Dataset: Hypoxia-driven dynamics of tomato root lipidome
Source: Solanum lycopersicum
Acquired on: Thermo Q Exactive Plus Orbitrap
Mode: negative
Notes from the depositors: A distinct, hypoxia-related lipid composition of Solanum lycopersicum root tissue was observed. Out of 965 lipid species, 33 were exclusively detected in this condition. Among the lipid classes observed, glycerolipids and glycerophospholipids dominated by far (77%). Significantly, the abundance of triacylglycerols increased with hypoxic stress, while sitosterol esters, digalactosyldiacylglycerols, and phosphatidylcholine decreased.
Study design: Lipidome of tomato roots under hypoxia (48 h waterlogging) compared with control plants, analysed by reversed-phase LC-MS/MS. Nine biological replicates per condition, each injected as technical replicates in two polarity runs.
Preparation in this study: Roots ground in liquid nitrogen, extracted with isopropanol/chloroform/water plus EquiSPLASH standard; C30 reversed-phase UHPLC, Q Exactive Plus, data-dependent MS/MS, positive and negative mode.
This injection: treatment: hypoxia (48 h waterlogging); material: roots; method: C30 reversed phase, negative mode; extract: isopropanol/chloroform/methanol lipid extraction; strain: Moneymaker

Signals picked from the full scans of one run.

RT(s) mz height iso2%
694 111.0074 5.1e4 -
696 812.5456 1.9e5 -
696 782.4983 1.6e5 -
696 112.9803 1.6e5 -
696 643.1786 1.3e5 20
696 696.4609 1.1e5 -
696 160.9345 8.8e4 -
696 115.9152 8.1e4 -
696 340.8595 6.2e4 -
696 765.4752 4.9e4 -
698 142.9278 3.8e5 -
698 787.5330 3.2e5 -
698 146.9226 3.0e5 -
698 819.5009 2.3e5 -
698 112.9884 1.6e5 -
698 600.4673 1.5e5 -
698 765.5165 1.1e5 -
698 213.9102 8.5e4 -
698 158.9813 8.4e4 -
698 551.1989 6.5e4 -
698 158.9689 6.4e4 -
698 115.9160 6.1e4 -
698 583.1363 5.7e4 -
698 206.8828 5.7e4 -
699 740.5251 1.1e5 -
699 257.9085 5.8e4 -
701 112.9454 1.5e5 -
701 700.4841 5.4e4 -
702 561.4195 1.5e5 -
704 588.4670 8.7e4 -
706 369.3375 2.9e5 -
706 791.5316 1.5e5 -
707 228.9055 6.9e4 -
709 736.5622 9.3e4 -
709 836.4174 6.5e4 -
710 145.0495 3.3e5 -
710 885.4221 1.1e5 29
710 112.9810 1.0e5 -
710 884.4224 6.3e4 -
713 731.4874 1.4e5 -
713 479.3743 1.1e5 -
714 774.5296 3.9e5 -
714 769.5031 3.8e5 13
714 829.5121 1.1e5 -
714 728.4877 8.7e4 -
714 112.9976 5.9e4 -
716 866.4281 8.3e4 -
716 158.9114 5.4e4 -
718 114.9327 3.1e5 -
718 384.2629 8.7e4 -
719 116.9677 5.8e4 -
719 115.9405 5.2e4 -
721 113.0230 2.6e5 -
721 130.9277 2.2e5 -
721 159.0389 9.2e4 -
721 115.9593 7.7e4 -
722 838.5613 3.9e5 20
722 780.5187 3.0e5 12
722 383.2594 2.7e5 -
722 660.4614 6.7e4 -
722 158.9834 5.6e4 -
724 858.4678 2.4e5 35
724 160.9783 1.9e5 -
724 754.5030 9.4e4 -
726 775.5330 4.1e5 12
726 748.5140 3.7e5 36
726 870.5257 1.7e5 -
726 158.9690 1.2e5 -
726 815.4611 1.1e5 -
726 812.4614 5.9e4 -
726 790.5688 4.9e4 -
727 117.9177 3.5e5 -
727 758.4703 1.1e5 -
727 746.4983 7.3e4 -
727 783.5990 6.0e4 -
727 759.2138 4.9e4 -
729 158.9676 1.3e5 -
729 115.9150 1.1e5 -
731 134.8934 3.6e5 -
731 102.9305 1.4e5 -
731 137.0232 1.2e5 -
731 193.0863 1.2e5 -
731 128.9273 1.1e5 -
731 160.9900 9.0e4 -
731 483.1957 8.8e4 -
731 353.2124 6.9e4 -
731 146.9379 5.6e4 -
731 198.9212 5.0e4 -
732 114.9327 4.6e5 -
732 145.9301 3.7e5 -
732 597.1888 1.8e5 -
732 112.9801 1.7e5 -
732 134.9206 1.6e5 -
732 160.9174 1.5e5 -
732 118.9351 1.5e5 -
732 437.2058 1.4e5 -
732 643.1788 1.4e5 -
732 115.8785 1.1e5 -
732 551.1990 9.7e4 -
732 190.9205 8.1e4 -
732 115.9228 7.9e4 -
732 176.9124 6.0e4 -
732 807.5033 5.1e4 -
734 724.4927 2.8e5 -
734 131.9144 2.4e5 -
734 160.8916 1.4e5 -
734 115.9153 9.8e4 -
734 407.1688 7.9e4 -
734 161.8930 7.8e4 -
734 144.9163 5.4e4 -
735 156.8938 1.2e5 -
735 115.9160 1.0e5 -
735 332.8267 7.8e4 -
735 583.1369 6.7e4 -
735 158.8922 6.7e4 -
735 338.8579 6.3e4 -
735 200.8840 5.3e4 -
735 299.9192 5.0e4 -
737 770.4984 1.8e5 -
737 162.8925 1.7e5 -
737 112.9463 1.4e5 -
737 795.5281 1.1e5 -
737 160.9345 1.0e5 -
737 206.9722 9.8e4 -
737 261.9142 7.5e4 -
737 203.8831 6.1e4 -
737 164.8945 5.9e4 -
737 204.8820 5.5e4 -
737 237.0803 5.1e4 -
737 180.8832 5.1e4 -
737 135.8936 5.1e4 -
739 226.9781 2.8e5 -
739 342.8551 1.9e5 -
739 341.8574 1.5e5 -
739 112.9802 1.4e5 -
739 101.9400 1.3e5 -
739 257.9086 1.0e5 -
739 334.8547 9.1e4 -
739 115.9606 8.6e4 -
739 210.9160 8.2e4 -
739 112.9896 7.2e4 -
739 112.9977 7.1e4 -
739 157.9000 6.5e4 -
740 200.8582 4.9e5 -
740 134.8934 4.2e5 -
740 216.8533 2.2e5 -
740 303.8985 2.0e5 -
740 259.9006 1.9e5 -
740 199.8504 1.9e5 -
740 796.5117 1.6e5 -
740 201.8585 1.3e5 -
740 101.9227 1.2e5 -
740 145.9256 1.2e5 -
740 336.8557 1.1e5 -
740 206.8827 9.4e4 -
740 256.9062 8.5e4 -
740 115.0387 8.4e4 -
740 260.8992 7.8e4 -
740 779.4985 7.2e4 -
740 333.8559 7.1e4 -
740 330.8572 6.9e4 -
740 335.8562 6.7e4 -
740 754.5395 6.6e4 -
740 159.9818 6.1e4 -
740 228.9055 5.9e4 -
740 629.1270 4.9e4 -
742 194.0816 1.4e5 -
742 136.8904 1.2e5 -
742 213.9103 1.1e5 -
742 180.9726 1.1e5 -
742 343.8527 6.5e4 -
742 183.8970 6.1e4 -
743 173.9253 1.9e5 -
743 112.9884 1.8e5 -
743 750.5069 1.7e5 -
743 159.8929 1.2e5 -
743 693.4749 1.1e5 -
743 812.5453 7.6e4 -
743 682.4878 7.1e4 -
743 340.8595 6.8e4 -
743 798.5312 6.6e4 -
743 643.4407 5.4e4 -
745 602.4828 1.4e5 -
745 705.4716 1.3e5 -
745 127.0388 1.0e5 -
745 743.4866 1.0e5 -
748 790.5512 2.0e5 -
750 127.0387 7.2e4 -
754 976.4905 5.6e4 -
756 826.4785 1.1e5 -
756 975.4908 8.6e4 -
757 755.5094 6.8e4 -
757 974.4905 5.2e4 -
759 754.5033 1.4e5 -
759 772.5163 7.8e4 -
762 719.4875 2.0e5 16
762 889.5303 1.4e5 -
762 947.5945 9.3e4 -
764 856.5255 1.0e5 -
764 578.4194 7.3e4 -
764 935.5201 6.9e4 -
764 742.4758 5.4e4 -
766 116.9195 4.8e5 -
766 791.5291 7.2e4 -
766 657.4503 6.3e4 -
766 765.5165 5.5e4 -
769 741.4719 1.5e5 -
769 715.4562 6.6e4 -
769 767.4877 5.6e4 -
770 146.9224 3.1e5 -
770 726.5506 2.1e5 9
770 112.9800 1.1e5 -
770 760.5575 1.0e5 -
770 112.9874 9.8e4 -
770 127.0388 8.1e4 -
770 112.9977 6.6e4 -
771 814.5611 1.4e5 15
773 113.9248 3.5e5 -
773 767.5316 2.9e5 15
773 100.9245 1.6e5 -
773 112.9805 1.4e5 -
773 597.1890 6.5e4 -
773 762.5301 6.3e4 57
773 437.2057 6.1e4 -
773 115.9150 5.6e4 -
774 112.9802 1.5e5 -
774 830.5701 9.8e4 -
774 341.8573 6.9e4 -
774 158.9674 5.7e4 -
775 112.9808 1.1e5 -
775 112.9459 9.4e4 -
775 342.8551 8.5e4 -
775 226.9781 6.5e4 -
775 429.3587 5.8e4 -
777 643.1784 7.1e4 -
779 212.9103 3.3e5 -
779 258.9008 2.1e5 -
779 200.8582 9.7e4 -
779 313.0787 6.7e4 -
779 336.8557 6.1e4 -
779 212.8490 5.8e4 -
779 209.8493 5.3e4 -
780 951.2344 4.8e5 74
780 134.8934 4.5e5 -
780 136.8904 1.5e5 -
780 165.0398 7.2e4 -
780 112.9977 6.7e4 -
780 239.0594 5.9e4 -
780 135.8936 5.4e4 -
782 846.4306 7.1e4 -
782 111.0074 5.3e4 -
783 772.5140 6.1e4 -
787 561.5232 1.2e5 -
787 887.4384 8.5e4 29
788 707.4870 1.5e5 -
788 112.9789 5.5e4 -
788 739.1537 4.9e4 -
789 845.4282 1.3e5 -
789 831.5296 1.0e5 -
789 852.5752 7.1e4 -
789 577.4473 7.0e4 -
790 760.5579 1.3e5 25
790 886.4383 6.5e4 -
790 737.8576 5.7e4 -
791 838.4340 6.1e4 -
793 767.5312 1.1e5 -
793 842.4279 9.2e4 -
793 384.2629 8.6e4 -
793 112.9796 6.2e4 -
793 712.5579 5.2e4 -
794 598.5056 2.7e5 10
794 112.9450 9.6e4 -
794 781.6326 5.5e4 -
794 158.9809 5.1e4 -
796 666.4930 1.2e5 -
796 595.4218 7.6e4 -
797 405.3375 1.5e5 -
797 752.5363 6.7e4 -
799 756.5187 3.6e5 9
799 771.5183 1.6e5 -
799 112.9459 1.0e5 -
800 596.4899 1.8e5 -
800 664.4775 1.6e5 -
800 710.4665 1.3e5 -
800 113.0237 1.2e5 -
800 112.9977 6.2e4 -
800 733.5036 5.1e4 -
803 145.0495 3.4e5 -
803 127.0388 9.5e4 -
805 768.5182 1.6e5 -
805 835.5585 1.2e5 12
806 824.5473 7.2e4 -
808 859.5343 3.4e5 13
808 756.5632 1.8e5 22
810 798.5291 1.7e5 -
810 112.9809 1.6e5 -
812 776.5451 3.0e5 15
812 121.0282 2.9e5 -
812 231.9314 2.7e5 -
812 680.4875 6.3e4 -
812 124.9901 5.3e4 -
813 683.4660 2.2e5 -
813 112.9801 1.6e5 -
815 100.9245 2.8e5 -
815 216.8533 2.1e5 -
815 112.9462 1.5e5 -
815 160.9782 1.4e5 -
815 639.4481 1.4e5 -
815 113.0242 1.0e5 -
815 158.9675 9.1e4 -
815 115.9150 7.7e4 -
815 115.8799 6.4e4 -
815 840.4711 5.8e4 -
815 623.4531 5.7e4 -
816 772.5138 4.2e5 11
816 101.9323 3.1e5 -
816 739.5409 2.4e5 -
816 130.9278 2.0e5 -
816 131.9144 1.6e5 -
816 118.9352 1.0e5 -
816 781.5470 9.2e4 -
816 101.9400 8.5e4 -
816 334.8550 7.0e4 -
816 407.1687 7.0e4 -
816 873.5496 6.6e4 -
818 793.5146 3.6e5 15
818 113.0229 2.3e5 -
818 786.5736 1.2e5 -
818 737.5468 1.2e5 -
818 101.9227 9.5e4 -
818 193.0863 8.9e4 -
818 102.9305 8.3e4 -
818 164.8945 6.4e4 -
820 142.9279 3.7e5 -
820 764.5237 1.8e5 13
820 160.9174 1.2e5 -
820 336.8557 9.4e4 -
820 156.8938 9.0e4 -
820 437.2057 8.8e4 -
820 115.9236 8.8e4 -
820 161.8930 7.7e4 -
820 160.9345 7.6e4 -
820 190.9205 7.2e4 -
820 160.9901 6.0e4 -
820 778.5842 5.3e4 -
820 176.9125 5.2e4 -
820 228.9055 5.1e4 -
821 784.5138 4.1e5 -
821 118.9229 4.1e5 -
821 145.9301 2.9e5 -
821 112.9447 1.8e5 -
821 162.8924 1.6e5 -
821 342.8551 1.6e5 -
821 597.1888 1.5e5 -
821 224.8799 1.4e5 -
821 160.8916 1.3e5 -
821 221.8784 1.3e5 -
821 134.9206 1.2e5 -
821 303.8985 1.0e5 -
821 644.1809 1.0e5 -
821 118.9315 7.2e4 -
821 564.4635 6.8e4 -
821 340.8596 6.6e4 -
821 257.9084 6.3e4 -
821 115.8785 6.0e4 -
821 653.5114 5.7e4 -
821 999.6257 5.6e4 -
821 261.9141 5.2e4 -
823 226.9781 2.2e5 -
823 341.8574 1.4e5 -
823 173.9253 1.4e5 -
823 159.8929 1.1e5 -
823 551.1987 1.1e5 -
823 206.9722 9.4e4 -
823 213.9102 8.9e4 -
823 180.9726 8.8e4 -
823 144.9776 7.9e4 -
823 146.9379 5.9e4 -
823 721.5030 5.9e4 -
823 157.8999 5.8e4 -
823 189.8882 5.7e4 -
823 330.8571 5.0e4 -
825 189.9204 4.6e5 -
825 114.9327 3.8e5 -
825 112.9805 1.5e5 -
825 199.8504 1.2e5 -
825 127.0388 1.0e5 -
825 158.9684 9.0e4 -
825 128.9273 8.0e4 -
825 115.9595 7.0e4 -
825 256.9063 6.1e4 -
825 206.8827 5.8e4 -
825 158.8922 5.8e4 -
825 210.9160 5.4e4 -
825 343.8528 5.3e4 -
825 186.8873 5.1e4 -
825 332.8267 5.1e4 -
826 160.9728 4.0e5 -
826 200.8583 3.0e5 -
826 216.8533 2.4e5 -
